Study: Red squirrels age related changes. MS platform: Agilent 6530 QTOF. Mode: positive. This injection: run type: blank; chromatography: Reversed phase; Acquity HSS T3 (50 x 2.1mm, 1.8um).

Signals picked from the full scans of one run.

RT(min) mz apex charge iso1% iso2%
21.14 326.378 3.3e3 - - -
21.16 373.236 1.7e4 1 24 10
21.17 346.332 3.4e3 - - -
21.19 319.225 1.3e4 1 24 -
21.19 279.231 8.3e3 - - -
21.20 448.344 1.9e4 1 32 7
21.20 507.375 5.1e3 1 43 -
21.21 356.228 3.1e3 - - -
21.23 253.217 9.7e3 1 21 -
21.23 301.217 3.5e3 - - -
21.24 341.211 7.7e3 1 26 -
21.24 271.227 4.4e3 1 21 -
21.24 311.223 4.2e3 - - -
21.27 265.178 8.8e3 1 19 -
21.27 365.213 8.3e3 - - -
21.27 337.237 6.5e3 1 22 -
21.28 540.367 1.1e4 1 33 9
21.28 562.349 7.5e3 1 33 10
21.28 183.174 3.0e3 - - -
21.29 281.246 1.2e4 1 19 -
21.29 299.259 4.5e3 - - -
21.29 355.224 3.0e3 - - -
21.30 358.278 1.1e4 - - -
21.30 309.207 8.3e3 1 21 -
21.30 269.211 4.4e3 1 23 -
21.30 357.210 3.6e3 - - -
21.31 309.204 7.3e3 1 23 -
21.33 402.359 4.6e3 - - -
21.33 366.241 3.4e3 - - -
21.34 371.326 5.7e3 - - -
21.35 353.235 3.5e3 1 26 -
21.36 413.267 1.1e4 1 28 -
21.36 372.348 1.5e4 - - -
21.38 383.226 3.5e3 - - -
21.41 253.632 4.7e3 2 29 -
21.41 492.308 4.8e3 1 48 16
21.43 361.237 4.5e3 - - -
21.44 474.357 3.7e3 - - -
21.46 255.232 1.5e4 1 19 -
21.46 269.209 1.9e4 1 18 -
21.46 297.240 3.8e3 - - -
21.46 237.220 3.6e3 - - -
21.47 247.226 4.0e3 - - -
21.48 450.358 1.4e4 1 37 -
21.51 397.238 5.7e3 1 30 -
21.51 421.236 9.7e3 1 21 -
21.51 395.244 8.5e3 - - -
21.51 373.241 5.6e3 1 26 -
21.51 289.179 4.7e3 - - -
21.51 249.185 3.0e3 1 24 -
21.52 399.253 5.4e3 - - -
21.53 341.210 1.3e4 1 26 -
21.53 301.216 8.4e3 1 22 -
21.55 335.220 8.1e3 1 25 -
21.55 398.361 7.5e3 1 27 -
21.56 349.236 1.1e4 1 29 22
21.56 207.174 3.0e3 - - -
21.57 623.344 1.6e4 1 33 10
21.57 645.327 1.0e4 1 37 -
21.58 313.235 5.9e3 1 19 -
21.58 405.264 4.7e3 1 32 -
21.58 448.340 3.4e3 - - -
21.59 333.204 8.8e3 1 21 -
21.59 531.223 8.4e3 1 30 -
21.59 347.221 6.5e3 1 28 -
21.59 463.238 6.4e3 1 27 -
21.60 503.338 6.6e3 1 34 -
21.60 429.266 5.5e3 1 31 -
21.61 126.984 4.5e3 - - -
21.62 551.193 8.3e3 - - -
21.62 529.214 4.4e3 - - -
21.62 449.295 3.1e3 - - -
21.63 471.278 1.7e4 1 33 -
21.63 518.325 1.5e4 - - -
21.64 938.574 7.7e3 1 53 19
21.64 262.618 3.3e3 - - -
21.65 487.281 8.8e3 2 53 -
21.65 957.593 7.4e3 1 56 -
21.65 548.251 4.8e3 - - -
21.65 935.608 4.7e3 1 53 -
21.65 506.268 4.2e3 - - -
21.65 261.619 4.0e3 2 25 -
21.65 104.107 3.3e3 - - -
21.66 416.317 8.4e3 - - -
21.67 456.310 5.2e3 - - -
21.67 459.308 4.5e3 1 25 -
21.67 531.334 3.2e3 1 41 -
21.68 564.308 1.7e4 1 35 8
21.69 341.210 1.3e4 1 25 -
21.69 467.279 1.0e4 - - -
21.69 445.297 7.8e3 1 30 -
21.69 540.312 6.3e3 1 37 -
21.70 317.210 1.1e4 1 20 -
21.70 255.232 6.8e3 1 20 -
21.71 322.272 1.0e4 - - -
21.71 313.238 9.8e3 - - -
21.71 296.229 7.0e3 - - -
21.71 337.233 6.1e3 - - -
21.71 282.276 4.6e3 - - -
21.71 397.240 4.5e3 - - -
